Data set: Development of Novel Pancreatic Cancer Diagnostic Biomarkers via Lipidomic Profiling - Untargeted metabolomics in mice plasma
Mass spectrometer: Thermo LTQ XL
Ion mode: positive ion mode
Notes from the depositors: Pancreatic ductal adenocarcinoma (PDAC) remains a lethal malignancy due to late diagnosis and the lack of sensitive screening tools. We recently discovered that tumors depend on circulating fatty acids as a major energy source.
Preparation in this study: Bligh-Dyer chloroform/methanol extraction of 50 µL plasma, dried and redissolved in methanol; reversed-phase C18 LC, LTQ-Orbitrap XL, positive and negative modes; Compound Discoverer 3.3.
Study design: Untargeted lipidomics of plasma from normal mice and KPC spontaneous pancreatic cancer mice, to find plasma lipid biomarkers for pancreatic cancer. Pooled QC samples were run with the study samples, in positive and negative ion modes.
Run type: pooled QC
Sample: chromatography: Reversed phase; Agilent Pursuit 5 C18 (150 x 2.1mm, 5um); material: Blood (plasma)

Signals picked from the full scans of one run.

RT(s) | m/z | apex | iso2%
228 | 115.234 | 7.1e5 | -
232 | 288.267 | 9.5e5 | -
234 | 255.242 | 1.3e7 | -
234 | 214.252 | 2.4e6 | -
234 | 309.250 | 1.8e6 | -
234 | 301.140 | 2.1e6 | -
234 | 281.171 | 9.7e5 | -
236 | 546.354 | 1.6e6 | -
236 | 522.353 | 3.4e6 | -
237 | 122.125 | 9.0e5 | -
239 | 497.340 | 1.1e7 | -
239 | 991.669 | 8.1e5 | -
240 | 496.337 | 4.1e7 | -
241 | 518.320 | 5.0e6 | -
242 | 377.265 | 1.1e7 | -
242 | 355.283 | 1.1e7 | -
242 | 337.272 | 1.1e7 | -
242 | 263.236 | 1.8e6 | -
242 | 280.262 | 1.5e6 | -
243 | 242.247 | 1.5e6 | -
244 | 522.352 | 1.5e7 | -
244 | 544.335 | 2.1e6 | -
246 | 372.309 | 4.5e6 | -
248 | 318.314 | 2.5e6 | -
248 | 269.258 | 4.4e6 | -
251 | 256.262 | 2.2e7 | -
251 | 316.320 | 3.0e6 | -
253 | 230.247 | 8.4e6 | -
253 | 325.309 | 6.0e6 | -
253 | 313.272 | 4.5e6 | -
253 | 365.301 | 4.2e6 | -
253 | 283.262 | 2.2e6 | -
253 | 510.353 | 2.0e6 | -
254 | 149.022 | 1.7e6 | -
255 | 301.140 | 2.4e6 | -
256 | 282.278 | 2.3e7 | -
256 | 228.231 | 2.6e7 | -
256 | 304.260 | 3.5e6 | -
256 | 270.278 | 2.1e6 | -
257 | 357.298 | 4.8e6 | -
258 | 379.280 | 1.4e7 | -
258 | 339.288 | 9.1e6 | -
258 | 353.265 | 3.6e6 | -
262 | 337.281 | 2.7e7 | -
263 | 283.273 | 6.0e7 | -
263 | 240.267 | 3.3e6 | -
263 | 408.307 | 4.8e6 | -
264 | 546.350 | 1.1e7 | -
265 | 524.368 | 2.7e7 | 5
269 | 298.309 | 5.3e6 | -
272 | 228.195 | 8.7e6 | -
272 | 242.247 | 6.2e6 | -
272 | 244.190 | 2.1e6 | -
272 | 270.278 | 1.4e7 | -
272 | 408.306 | 2.7e6 | -
272 | 301.140 | 1.7e6 | -
276 | 297.288 | 5.2e6 | -
277 | 351.297 | 3.4e6 | -
277 | 371.099 | 2.9e6 | -
277 | 546.350 | 2.6e6 | -
278 | 413.264 | 2.0e7 | -
278 | 284.293 | 1.6e7 | -
278 | 306.275 | 5.5e6 | -
280 | 391.283 | 2.7e7 | -
280 | 279.158 | 4.1e6 | -
281 | 149.023 | 4.5e6 | -
281 | 473.315 | 8.9e6 | -
282 | 371.314 | 1.1e7 | -
282 | 310.309 | 1.2e7 | -
282 | 332.291 | 4.5e6 | -
282 | 393.296 | 6.1e6 | -
284 | 312.325 | 5.1e6 | -
285 | 381.296 | 1.5e6 | -
286 | 298.309 | 2.6e6 | -
287 | 256.262 | 7.0e7 | -
287 | 301.140 | 1.4e6 | -
289 | 336.325 | 1.7e6 | -
291 | 621.602 | 2.3e6 | -
291 | 311.304 | 7.5e7 | 2
291 | 268.299 | 4.1e6 | -
292 | 365.312 | 1.2e7 | -
292 | 381.286 | 2.1e6 | -
292 | 104.106 | 1.4e6 | -
295 | 244.262 | 7.5e5 | -
296 | 419.306 | 1.4e6 | -
297 | 326.340 | 1.1e7 | -
299 | 280.262 | 1.5e6 | -
299 | 282.278 | 1.2e6 | -
299 | 462.145 | 8.8e5 | -
299 | 179.063 | 2.2e6 | -
301 | 270.278 | 9.7e6 | -
302 | 298.309 | 2.0e7 | -
303 | 320.291 | 1.8e6 | -
303 | 352.356 | 1.3e6 | -
303 | 104.106 | 1.1e6 | -
304 | 312.325 | 2.1e6 | -
304 | 281.171 | 8.9e5 | -
305 | 301.140 | 1.7e6 | -
305 | 505.343 | 1.4e6 | -
305 | 251.095 | 9.7e5 | -
308 | 407.384 | 8.7e6 | -
309 | 376.296 | 2.1e6 | -
310 | 338.340 | 6.4e7 | 3
310 | 360.322 | 1.9e7 | -
310 | 675.673 | 2.1e6 | -
310 | 211.108 | 1.8e6 | -
310 | 869.710 | 1.7e6 | -
310 | 435.358 | 4.4e7 | 3
310 | 457.340 | 8.8e6 | -
310 | 323.233 | 4.3e6 | -
310 | 98.984 | 2.9e6 | -
314 | 340.355 | 9.3e6 | -
315 | 366.321 | 2.9e6 | -
317 | 284.293 | 9.7e7 | -
317 | 391.283 | 2.0e6 | -
318 | 413.264 | 1.3e6 | -
318 | 421.323 | 3.9e6 | -
318 | 279.158 | 1.9e6 | -
319 | 405.328 | 1.6e6 | -
320 | 149.023 | 1.9e6 | -
320 | 259.189 | 1.8e6 | -
321 | 419.343 | 1.1e6 | -
322 | 298.309 | 3.0e6 | -
330 | 400.340 | 1.1e6 | -
331 | 463.316 | 4.0e6 | -
332 | 308.293 | 2.5e6 | -
333 | 447.342 | 1.9e7 | -
333 | 341.267 | 1.2e6 | -
333 | 313.236 | 1.8e6 | -
333 | 127.147 | 9.7e5 | -
334 | 871.697 | 1.1e6 | -
334 | 425.360 | 5.4e7 | 4
334 | 281.210 | 4.1e6 | -
335 | 242.283 | 5.5e6 | -
336 | 312.325 | 9.8e5 | -
337 | 155.069 | 1.4e6 | -
340 | 340.356 | 1.6e6 | -
341 | 366.371 | 1.6e6 | -
341 | 326.340 | 8.9e5 | -
342 | 682.632 | 1.4e6 | -
344 | 281.171 | 1.1e6 | -
346 | 209.051 | 6.4e5 | -
347 | 259.281 | 8.0e6 | -
347 | 322.309 | 8.8e5 | -
347 | 79.075 | 6.7e5 | -
351 | 442.352 | 6.2e6 | -
351 | 413.264 | 7.7e5 | -
351 | 258.278 | 4.4e7 | -
351 | 391.282 | 8.8e5 | -
352 | 312.324 | 1.9e6 | -
353 | 281.171 | 1.3e6 | -
353 | 701.556 | 9.7e5 | -
354 | 301.139 | 2.5e6 | -
354 | 426.355 | 7.7e5 | -
354 | 135.101 | 6.0e5 | -
354 | 260.284 | 6.0e5 | -
354 | 157.083 | 7.3e5 | -
357 | 209.051 | 6.2e5 | -
357 | 302.143 | 4.5e5 | -
358 | 536.428 | 5.4e5 | -
360 | 149.022 | 1.2e6 | -
360 | 284.293 | 4.6e5 | -
365 | 185.092 | 4.2e5 | -
366 | 368.350 | 8.2e5 | -
367 | 756.550 | 9.6e5 | -
369 | 104.106 | 4.1e5 | -
371 | 806.565 | 5.3e5 | -
371 | 256.262 | 4.2e5 | -
373 | 424.449 | 1.2e6 | -
377 | 782.566 | 2.4e6 | -
377 | 685.432 | 8.8e5 | -
379 | 115.238 | 6.9e5 | -
379 | 354.371 | 4.3e5 | -
380 | 663.450 | 6.6e6 | 11
380 | 145.847 | 5.5e5 | -
380 | 920.719 | 5.3e5 | -
380 | 703.571 | 4.4e6 | -
381 | 104.106 | 8.0e5 | -
381 | 115.242 | 7.5e5 | -
383 | 115.248 | 4.5e5 | -
384 | 379.352 | 9.3e6 | -
384 | 806.565 | 2.4e6 | 17
384 | 284.293 | 3.0e5 | -
387 | 279.157 | 2.2e5 | -
387 | 259.202 | 3.6e5 | -
387 | 104.106 | 3.4e5 | -
388 | 209.050 | 2.8e5 | -
388 | 122.125 | 2.6e5 | -
388 | 149.022 | 2.1e5 | -
390 | 195.035 | 2.0e5 | -
392 | 272.293 | 1.7e5 | -
392 | 782.566 | 2.3e6 | 13
392 | 804.544 | 1.9e5 | -
393 | 259.189 | 2.7e5 | -
395 | 808.581 | 2.5e5 | -
398 | 760.571 | 3.2e5 | -
401 | 115.234 | 2.1e5 | -
408 | 259.189 | 4.3e5 | -
409 | 259.271 | 7.6e5 | -
409 | 433.323 | 2.8e5 | -
409 | 185.092 | 2.2e5 | -
410 | 135.101 | 3.4e5 | -
410 | 209.050 | 3.1e5 | -
410 | 104.106 | 2.9e5 | -
410 | 157.082 | 2.1e5 | -
413 | 281.171 | 3.1e5 | -
414 | 452.480 | 1.5e6 | -
417 | 785.585 | 1.0e6 | -
417 | 115.214 | 5.1e5 | -
417 | 760.572 | 4.5e5 | -
418 | 782.566 | 5.5e5 | -
419 | 369.349 | 1.3e7 | 4
419 | 758.565 | 3.7e6 | -
419 | 784.581 | 1.8e6 | -
419 | 810.596 | 5.2e5 | -
420 | 301.139 | 8.6e5 | -
420 | 145.826 | 3.6e5 | -
421 | 104.106 | 6.4e5 | -
422 | 259.201 | 8.0e5 | -
422 | 279.157 | 6.9e5 | -
422 | 768.586 | 6.5e5 | -
422 | 391.282 | 4.7e5 | -
422 | 149.022 | 5.8e5 | -
423 | 272.293 | 9.1e5 | -
423 | 259.281 | 5.7e5 | -
423 | 772.581 | 5.0e5 | -
427 | 834.597 | 6.9e5 | -
427 | 734.566 | 6.1e5 | -
430 | 195.035 | 2.2e5 | -
432 | 760.582 | 2.2e6 | -
437 | 143.045 | 1.7e5 | -
438 | 810.596 | 1.5e6 | 15
438 | 383.365 | 2.3e5 | -
441 | 143.045 | 1.8e5 | -
442 | 185.092 | 2.5e5 | -
444 | 788.603 | 2.8e5 | -
446 | 787.600 | 1.2e6 | -
450 | 786.596 | 2.5e6 | -
450 | 808.579 | 2.8e5 | -
453 | 421.399 | 4.1e5 | -
455 | 259.200 | 5.6e5 | -
456 | 104.106 | 3.7e5 | -
456 | 284.293 | 2.3e5 | -
465 | 812.612 | 4.4e5 | -
466 | 480.511 | 5.1e6 | -
475 | 135.101 | 6.1e5 | -
476 | 104.106 | 6.2e5 | -
476 | 259.281 | 5.9e5 | -
476 | 195.035 | 4.8e5 | -
477 | 185.092 | 5.8e5 | -
478 | 259.189 | 1.3e6 | -
483 | 494.527 | 9.1e5 | -
485 | 270.314 | 6.6e6 | -
490 | 788.614 | 7.5e5 | -
490 | 143.045 | 3.9e5 | -
496 | 185.092 | 5.5e5 | -
500 | 461.353 | 4.9e5 | -
503 | 420.403 | 4.3e5 | -
508 | 564.459 | 6.2e5 | -
509 | 286.309 | 3.3e7 | 2
510 | 104.106 | 6.2e5 | -
511 | 259.262 | 7.2e5 | -
512 | 79.075 | 5.5e5 | -
516 | 302.143 | 5.0e5 | -
518 | 185.092 | 5.4e5 | -
521 | 647.456 | 1.5e6 | -
524 | 104.106 | 7.9e5 | -
524 | 648.459 | 6.8e5 | -
526 | 508.542 | 6.6e6 | -
526 | 259.189 | 1.4e6 | -
533 | 309.202 | 4.6e5 | -
539 | 259.200 | 1.3e6 | -
539 | 259.189 | 1.4e6 | -
543 | 259.200 | 1.3e6 | -
543 | 259.281 | 7.8e5 | -
543 | 309.202 | 5.8e5 | -
545 | 463.445 | 1.7e7 | -
545 | 302.143 | 7.0e5 | -
550 | 104.106 | 7.5e5 | -
551 | 522.558 | 7.9e5 | -
552 | 813.680 | 7.4e5 | -
556 | 259.262 | 6.3e5 | -
562 | 259.200 | 1.2e6 | -
562 | 104.106 | 7.2e5 | -
565 | 259.189 | 1.3e6 | -
566 | 135.101 | 5.4e5 | -
571 | 369.350 | 1.2e6 | -
573 | 536.573 | 7.3e5 | -
581 | 259.189 | 1.4e6 | -
588 | 259.264 | 9.3e5 | -
588 | 279.158 | 1.6e6 | -
588 | 391.282 | 9.9e5 | -
592 | 258.278 | 5.8e6 | -
592 | 149.022 | 1.4e6 | -
605 | 536.574 | 3.9e6 | -
605 | 259.211 | 1.4e6 | -
608 | 259.200 | 1.3e6 | -
608 | 601.546 | 7.6e5 | -
619 | 494.526 | 6.8e5 | -
624 | 259.189 | 1.3e6 | -
626 | 259.263 | 7.5e5 | -
635 | 259.202 | 1.3e6 | -
636 | 259.281 | 9.8e5 | -
637 | 115.014 | 5.0e5 | -
643 | 115.014 | 5.6e5 | -
645 | 482.951 | 5.7e5 | -
657 | 115.014 | 5.7e5 | -
657 | 383.814 | 7.8e5 | -
664 | 461.354 | 6.4e5 | -
683 | 226.950 | 5.3e5 | -
686 | 482.951 | 8.0e5 | -
689 | 171.098 | 5.2e5 | -
700 | 259.189 | 1.3e6 | -
703 | 171.098 | 5.4e5 | -
712 | 629.577 | 7.4e5 | -
718 | 171.098 | 5.8e5 | -
727 | 522.558 | 6.5e5 | -
727 | 544.540 | 6.3e5 | -
746 | 301.139 | 8.4e6 | -
746 | 413.264 | 2.2e6 | -
746 | 393.296 | 8.3e5 | -
746 | 209.051 | 1.2e6 | -
751 | 414.267 | 5.4e5 | -
762 | 414.267 | 4.7e5 | -
771 | 414.267 | 5.2e5 | -
773 | 83.046 | 6.1e5 | -
774 | 158.963 | 5.4e5 | -
792 | 83.046 | 6.3e5 | -
792 | 414.267 | 5.6e5 | -
805 | 414.267 | 5.3e5 | -
805 | 365.301 | 1.1e6 | -
805 | 282.174 | 5.5e5 | -
809 | 533.524 | 6.8e6 | -
817 | 83.046 | 5.9e5 | -
821 | 282.174 | 5.4e5 | -
831 | 414.267 | 5.7e5 | -
842 | 158.963 | 5.0e5 | -
851 | 158.963 | 5.7e5 | -
858 | 282.174 | 5.8e5 | -
863 | 83.046 | 6.5e5 | -
908 | 83.046 | 5.7e5 | -
909 | 309.202 | 1.0e6 | -
911 | 158.963 | 5.7e5 | -
928 | 83.046 | 6.8e5 | -
931 | 171.098 | 8.0e5 | -
946 | 281.171 | 4.0e6 | -
946 | 83.046 | 6.2e5 | -
946 | 158.963 | 5.8e5 | -
952 | 83.046 | 5.7e5 | -
966 | 158.963 | 6.2e5 | -
966 | 302.143 | 1.5e6 | -
970 | 561.555 | 1.3e6 | -
975 | 414.267 | 4.8e5 | -
976 | 83.046 | 6.3e5 | -
981 | 158.963 | 6.3e5 | -
990 | 135.101 | 4.0e5 | -
992 | 100.998 | 3.7e5 | -
993 | 158.963 | 4.6e5 | -
1000 | 135.101 | 4.0e5 | -
1001 | 83.046 | 4.2e5 | -
1019 | 115.014 | 7.9e5 | -
1019 | 414.267 | 4.9e5 | -
1020 | 135.101 | 4.6e5 | -
1025 | 143.045 | 1.2e6 | -
1028 | 185.092 | 1.5e6 | -
1037 | 195.035 | 7.5e5 | -
1043 | 288.288 | 3.5e5 | -
1052 | 362.924 | 5.7e5 | -
1052 | 158.963 | 2.4e6 | -
1052 | 294.937 | 6.8e5 | -
1054 | 226.950 | 3.5e6 | -
1054 | 90.976 | 1.3e6 | -
1054 | 134.117 | 5.6e5 | -
1054 | 83.046 | 1.2e6 | -
1054 | 118.122 | 5.0e5 | -
1058 | 220.933 | 5.5e5 | -
1058 | 288.920 | 4.2e5 | -
1060 | 152.946 | 6.3e5 | -
1064 | 205.074 | 6.3e6 | -
1064 | 189.096 | 4.0e6 | -
1064 | 161.065 | 1.1e6 | -
1064 | 163.027 | 5.5e5 | -
1065 | 274.974 | 5.9e5 | -
1065 | 145.016 | 7.6e6 | -
1065 | 129.039 | 1.0e6 | -
1065 | 177.043 | 8.4e5 | -
1066 | 116.985 | 4.8e5 | -
1066 | 190.097 | 4.4e5 | -
1068 | 185.092 | 3.4e5 | -
1072 | 143.045 | 3.3e5 | -
1080 | 149.022 | 4.8e5 | -
1080 | 369.349 | 2.9e5 | -
1090 | 149.040 | 4.1e5 | -
1095 | 149.040 | 4.3e5 | -
1102 | 195.035 | 3.5e5 | -
1102 | 149.116 | 3.2e5 | -
1103 | 391.282 | 2.4e5 | -
1114 | 149.116 | 2.9e5 | -
1117 | 391.282 | 2.2e5 | -
1122 | 149.116 | 2.6e5 | -
1128 | 149.116 | 2.6e5 | -
1129 | 115.243 | 2.5e5 | -
1132 | 149.116 | 2.8e5 | -
1145 | 149.040 | 5.0e5 | -
1149 | 149.035 | 5.2e5 | -
1164 | 115.236 | 2.7e5 | -
1165 | 149.034 | 6.1e5 | -
1171 | 149.033 | 6.3e5 | -
1180 | 195.035 | 2.9e5 | -
1183 | 205.085 | 2.7e5 | -
